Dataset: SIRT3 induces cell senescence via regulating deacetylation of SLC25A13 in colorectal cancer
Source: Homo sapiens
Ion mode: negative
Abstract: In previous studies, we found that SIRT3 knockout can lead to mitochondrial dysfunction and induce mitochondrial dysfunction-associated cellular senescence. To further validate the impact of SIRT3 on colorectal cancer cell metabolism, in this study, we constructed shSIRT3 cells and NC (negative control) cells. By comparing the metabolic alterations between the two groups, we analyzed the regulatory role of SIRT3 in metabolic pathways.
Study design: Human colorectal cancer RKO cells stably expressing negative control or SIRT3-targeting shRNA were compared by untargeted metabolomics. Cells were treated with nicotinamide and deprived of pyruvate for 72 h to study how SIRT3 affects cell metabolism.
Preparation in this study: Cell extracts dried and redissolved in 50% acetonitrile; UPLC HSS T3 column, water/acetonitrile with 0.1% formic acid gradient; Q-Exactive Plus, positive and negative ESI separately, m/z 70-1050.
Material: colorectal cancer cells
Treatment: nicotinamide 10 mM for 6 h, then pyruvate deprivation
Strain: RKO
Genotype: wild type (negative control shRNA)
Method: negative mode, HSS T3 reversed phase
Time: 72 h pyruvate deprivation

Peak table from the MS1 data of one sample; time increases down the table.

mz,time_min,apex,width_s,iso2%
343.1973,8.30,2.5e5,4,-
337.1393,8.30,2.1e5,5,-
357.2130,8.30,1.9e5,10,-
333.0901,8.32,8.4e5,4,-
305.0800,8.32,7.5e5,5,-
431.2317,8.32,4.9e5,3,-
274.1188,8.32,4.6e5,6,-
273.1269,8.32,3.9e5,4,-
286.1762,8.32,3.6e5,5,-
300.1552,8.32,1.8e5,7,-
271.1653,8.34,1.7e6,4,-
263.1391,8.34,1.1e6,5,-
318.1445,8.34,7.5e5,5,-
227.1024,8.34,6.3e5,5,-
170.0441,8.34,4.5e5,8,-
287.1060,8.34,3.8e5,5,-
180.0320,8.34,2.7e5,6,-
134.8928,8.34,2.5e5,27,-
307.1288,8.34,2.5e5,5,-
154.0492,8.34,2.1e5,79,-
228.0501,8.34,1.6e5,8,-
318.1082,8.35,2.2e6,4,-
344.1814,8.35,1.5e6,5,-
273.0329,8.35,1.3e6,4,-
589.1622,8.35,7.0e5,4,-
187.0598,8.35,4.2e5,14,-
101.0589,8.35,3.1e5,6,-
417.1975,8.35,2.7e5,4,-
300.0300,8.35,2.2e5,4,-
311.1578,8.35,1.8e5,6,-
167.0317,8.35,1.7e5,11,-
342.1656,8.37,1.3e6,5,-
319.0957,8.37,8.4e5,4,-
775.2257,8.37,4.6e5,4,-
406.1615,8.37,3.4e5,6,-
376.1513,8.37,3.3e5,5,-
327.1338,8.37,3.0e5,7,-
383.2285,8.37,2.8e5,4,-
162.0291,8.37,1.9e5,72,-
144.0648,8.39,1.0e6,21,-
462.1536,8.39,4.9e5,6,-
208.0600,8.39,3.3e5,5,-
401.1484,8.39,3.1e5,4,-
248.9206,8.39,2.2e5,38,-
837.0581,8.39,1.8e5,10,-
117.0538,8.40,1.3e6,5,-
313.0982,8.40,1.3e6,4,-
260.0951,8.40,4.7e5,4,-
225.8959,8.40,4.2e5,12,-
302.1498,8.40,4.1e5,4,-
257.0590,8.40,3.7e5,4,-
501.1644,8.40,3.5e5,6,-
252.9151,8.40,2.3e5,11,-
135.0433,8.40,2.2e5,9,-
533.1359,8.40,2.1e5,4,-
323.1266,8.40,1.9e5,5,-
134.8633,8.40,1.8e5,10,-
222.0758,8.42,1.1e6,4,-
192.0320,8.42,5.2e5,5,-
372.2125,8.42,4.1e5,6,-
315.0950,8.42,3.9e5,4,-
199.0708,8.42,3.9e5,4,-
132.8660,8.42,3.6e5,13,-
244.0249,8.42,2.5e5,4,-
368.0194,8.42,1.7e5,4,-
411.1060,8.44,1.4e6,5,33
517.1769,8.44,1.3e6,5,-
261.0904,8.44,1.1e6,4,-
404.1481,8.44,5.2e5,4,-
162.8373,8.44,4.2e5,54,-
300.1916,8.44,2.7e5,9,-
232.9301,8.44,2.7e5,15,-
511.7902,8.44,2.4e5,31,-
786.1524,8.44,2.3e5,12,-
443.1243,8.44,2.2e5,4,-
576.2323,8.45,8.0e5,4,-
519.1204,8.45,5.7e5,4,-
370.1605,8.45,4.4e5,4,-
252.0865,8.45,4.3e5,4,-
340.2227,8.45,1.6e5,11,-
242.0657,8.47,1.2e6,4,-
437.0850,8.47,7.8e5,8,-
384.1414,8.47,5.2e5,4,-
160.8402,8.47,4.4e5,11,-
316.1500,8.47,4.2e5,3,-
214.0708,8.47,4.1e5,6,-
116.0698,8.47,3.9e5,6,-
316.8783,8.47,2.7e5,14,-
245.0953,8.47,2.4e5,4,-
374.1376,8.47,2.4e5,5,-
460.1739,8.47,2.3e5,4,-
276.0535,8.47,2.2e5,5,-
360.1762,8.47,2.2e5,3,-
453.0799,8.47,1.7e5,7,-
447.1901,8.49,1.6e6,4,-
148.0419,8.49,8.9e5,5,-
426.1883,8.49,7.7e5,5,-
287.1237,8.49,6.9e5,5,-
402.1324,8.49,6.7e5,4,-
334.9757,8.49,2.8e5,4,-
